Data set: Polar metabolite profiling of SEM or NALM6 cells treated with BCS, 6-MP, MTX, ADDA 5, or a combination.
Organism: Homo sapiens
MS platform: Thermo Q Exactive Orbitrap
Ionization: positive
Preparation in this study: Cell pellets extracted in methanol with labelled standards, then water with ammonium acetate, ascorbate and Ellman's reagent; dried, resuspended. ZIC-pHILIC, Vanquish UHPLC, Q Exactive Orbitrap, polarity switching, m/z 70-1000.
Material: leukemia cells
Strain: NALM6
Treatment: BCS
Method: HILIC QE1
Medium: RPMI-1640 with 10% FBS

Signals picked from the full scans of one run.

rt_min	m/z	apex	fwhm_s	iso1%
3.63	301.102	1.2e6	30	16
3.69	232.081	2.0e7	14	10
3.69	172.060	3.4e6	17	8
3.69	157.097	1.1e6	19	-
3.71	125.084	1.4e6	8	-
3.74	304.299	1.7e6	24	23
3.77	104.070	2.0e6	21	-
3.82	143.081	1.2e7	17	7
3.85	176.113	1.5e7	27	-
3.85	166.086	1.3e7	25	9
3.85	172.106	1.5e6	27	-
3.87	136.061	2.2e7	14	6
3.87	120.080	1.2e7	25	9
3.87	129.104	7.3e6	16	-
3.87	175.110	1.3e6	24	-
3.87	123.079	1.2e6	6	-
3.87	126.101	9.8e5	25	-
3.87	815.935	9.3e5	111	-
3.87	245.113	9.3e5	38	13
3.90	180.065	5.5e6	22	10
3.90	418.960	2.5e6	110	18
3.90	253.104	1.9e6	158	-
3.93	204.086	3.9e6	17	9
3.93	307.216	1.4e6	27	24
3.93	130.050	9.2e5	17	-
3.95	198.076	8.7e5	25	-
3.98	117.085	4.9e6	14	4
4.03	289.055	4.1e6	24	13
4.03	230.113	1.4e6	21	11
4.06	192.086	9.4e5	19	-
4.08	156.065	1.7e6	29	8
4.16	241.027	4.9e6	67	9
4.16	157.060	3.1e6	51	7
4.16	255.043	2.8e6	48	10
4.16	278.086	1.7e6	16	11
4.16	184.060	1.4e6	24	12
4.22	201.086	1.2e7	25	9
4.22	173.092	4.9e6	6	-
4.22	183.076	2.7e6	21	10
4.22	125.071	1.4e6	62	10
4.22	124.082	1.1e6	17	-
4.32	204.123	8.8e5	21	12
4.35	132.102	2.1e7	24	-
4.35	185.092	1.3e7	21	8
4.35	139.119	9.1e6	30	-
4.35	148.060	7.5e6	25	6
4.38	173.092	1.5e7	13	-
4.38	155.081	1.5e6	27	8
4.43	168.065	7.9e6	14	8
4.43	138.055	2.4e6	11	8
4.43	150.055	1.0e6	14	-
4.46	186.076	3.1e7	14	8
4.46	395.971	7.7e6	6	14
4.46	364.989	2.2e6	37	-
4.46	168.011	1.9e6	44	-
4.46	336.023	1.4e6	51	-
4.46	275.123	1.3e6	51	-
4.46	202.071	1.2e6	27	10
4.46	365.997	1.1e6	6	-
4.46	174.095	1.1e6	19	-
4.46	367.005	1.0e6	10	-
4.56	414.005	5.9e7	71	15
4.56	378.968	1.0e6	73	-
4.59	111.055	2.7e6	11	8
4.67	129.066	1.2e6	24	-
4.69	132.102	2.5e7	11	-
4.69	809.977	7.4e6	68	35
4.72	438.059	2.1e7	8	19
4.72	86.096	1.0e7	40	5
4.72	415.097	8.8e6	10	17
4.72	287.087	2.8e6	8	11
4.72	245.076	1.6e6	8	10
4.72	431.092	1.2e6	8	19
4.72	285.071	1.2e6	8	-
4.72	171.076	1.1e6	13	-
4.72	246.060	1.0e6	8	-
4.72	359.108	8.8e5	18	15
4.75	337.030	2.4e6	65	15
4.75	100.063	1.4e6	22	-
4.77	139.119	1.2e7	13	-
4.77	92.110	2.9e6	18	-
4.77	133.105	2.1e6	38	10
4.80	118.086	7.9e6	18	6
4.83	104.070	3.0e6	16	5
4.83	192.086	2.0e6	22	8
4.83	273.071	1.4e6	27	-
4.83	445.108	9.5e5	16	19
4.85	124.087	1.9e8	8	7
4.85	98.071	6.3e6	27	-
4.85	231.097	5.5e6	24	9
4.85	263.076	2.1e6	22	13
4.85	125.084	2.0e6	14	-
4.85	245.065	1.3e6	19	10
4.85	213.087	1.2e6	27	14
4.85	85.039	1.1e6	16	-
4.85	262.092	1.1e6	62	11
4.88	123.079	2.3e6	6	-
4.93	150.058	9.7e6	18	6
4.93	127.061	8.2e6	18	4
4.93	250.092	3.8e6	34	11
